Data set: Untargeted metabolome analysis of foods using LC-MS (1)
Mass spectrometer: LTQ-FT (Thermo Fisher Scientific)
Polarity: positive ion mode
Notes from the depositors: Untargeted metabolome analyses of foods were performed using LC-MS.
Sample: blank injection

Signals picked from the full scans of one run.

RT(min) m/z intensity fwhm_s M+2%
46.39 613.795 3.0e3 22 -
46.39 1008.787 2.6e3 24 -
46.42 1381.038 3.1e3 52 -
46.46 424.967 3.2e3 19 -
46.53 789.196 4.5e3 26 -
46.53 552.439 3.5e3 32 -
46.56 789.186 3.9e3 21 -
46.63 552.449 4.0e3 21 -
46.63 394.606 2.9e3 11 -
46.71 1087.230 2.6e3 19 -
46.71 249.206 2.5e3 13 -
46.74 266.232 3.0e3 44 -
46.78 1008.645 3.4e3 19 -
46.78 1381.015 3.3e3 17 -
46.95 394.592 3.4e3 51 -
46.95 249.206 3.1e3 12 -
46.95 460.359 2.9e3 29 -
46.98 552.426 4.9e3 47 -
46.98 424.948 4.2e3 36 -
47.02 1086.155 2.8e3 21 -
47.09 789.187 4.6e3 11 -
47.09 249.206 3.0e3 11 -
47.12 1008.789 3.3e3 32 -
47.20 394.584 3.4e3 11 -
47.23 392.287 4.2e3 140 -
47.23 502.200 2.6e3 45 -
47.31 394.599 4.2e3 55 -
47.31 941.470 2.6e3 19 -
47.34 424.942 3.5e3 32 -
47.34 460.352 3.1e3 28 -
47.34 941.402 3.0e3 26 -
47.34 920.685 2.6e3 36 -
47.37 1086.234 2.9e3 37 -
47.37 1008.574 2.5e3 66 -
47.41 502.207 2.6e3 63 -
47.45 424.951 2.7e3 44 -
47.56 1009.929 2.8e3 24 -
47.56 942.602 2.6e3 33 -
47.60 789.154 3.9e3 40 -
47.60 1090.621 2.5e3 29 -
